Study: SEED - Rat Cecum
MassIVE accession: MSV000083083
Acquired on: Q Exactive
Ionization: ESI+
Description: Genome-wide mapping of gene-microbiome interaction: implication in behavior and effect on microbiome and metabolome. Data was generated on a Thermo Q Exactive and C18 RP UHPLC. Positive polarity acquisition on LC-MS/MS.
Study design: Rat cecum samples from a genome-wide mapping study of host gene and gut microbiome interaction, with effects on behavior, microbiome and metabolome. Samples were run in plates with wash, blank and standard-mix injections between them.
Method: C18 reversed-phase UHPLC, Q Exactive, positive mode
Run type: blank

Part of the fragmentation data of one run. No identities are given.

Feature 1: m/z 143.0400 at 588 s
120.024 100
84.960 46
97.008 20
102.013 11
102.970 8
78.997 5

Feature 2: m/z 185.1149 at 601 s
84.960 100
185.115 94
143.997 23
58.066 12
162.008 11
120.965 10
102.970 9
163.115 6
59.074 5
59.007 5
84.092 4
119.029 4

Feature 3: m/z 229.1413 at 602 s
229.141 100
60.438 7
160.651 7
140.361 6
58.251 6
50.692 5

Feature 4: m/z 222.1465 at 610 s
222.146 100
156.969 10
57.070 9
139.962 8
157.974 7
64.074 5
138.958 5

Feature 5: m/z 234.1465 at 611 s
234.147 100
193.930 10
211.940 9
131.001 5
94.901 4

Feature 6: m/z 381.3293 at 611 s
381.329 100
145.043 15
129.048 14
347.289 6
371.985 4
294.946 4
58.055 3

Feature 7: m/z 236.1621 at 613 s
236.162 100
90.977 11
166.135 3

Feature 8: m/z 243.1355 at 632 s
243.136 100
215.145 7
106.000 6
71.086 5
53.934 4

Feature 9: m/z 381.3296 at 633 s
381.329 100
145.043 23
129.048 21
363.319 5
131.027 2
365.299 1
347.287 1
299.781 1
147.022 1
206.098 1
337.060 1
95.016 1

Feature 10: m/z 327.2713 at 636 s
95.016 100
310.309 45
77.006 24
95.086 5
57.071 5
216.968 4
71.086 4
136.162 4
81.070 3
101.132 3
301.825 3

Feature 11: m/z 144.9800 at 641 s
121.966 100
62.929 19
103.955 13
144.982 5

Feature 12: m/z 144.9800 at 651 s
121.966 100
62.929 20
103.955 12
144.982 5

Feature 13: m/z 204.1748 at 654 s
113.964 100
204.175 74
131.974 38
56.965 11
154.990 11
72.937 4
97.992 4
134.097 3

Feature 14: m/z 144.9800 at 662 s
121.966 100
62.929 19
103.955 12
144.982 5

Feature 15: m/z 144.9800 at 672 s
121.966 100
62.929 19
103.955 16
144.982 4

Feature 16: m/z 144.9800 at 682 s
121.966 100
62.929 20
103.956 12
144.982 5

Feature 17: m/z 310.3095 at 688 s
310.308 100
246.977 44
142.955 11
245.985 8
264.987 8
160.965 7
161.937 4
73.042 4
155.840 4

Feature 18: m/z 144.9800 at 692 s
121.966 100
62.929 19
103.956 14
144.982 5

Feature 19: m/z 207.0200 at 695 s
115.964 100
133.975 29
184.002 11
165.991 7
156.991 4

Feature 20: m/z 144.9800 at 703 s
121.966 100
62.929 20
103.956 13
144.982 4

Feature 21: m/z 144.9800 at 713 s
121.966 100
62.929 18
103.956 14
144.982 4
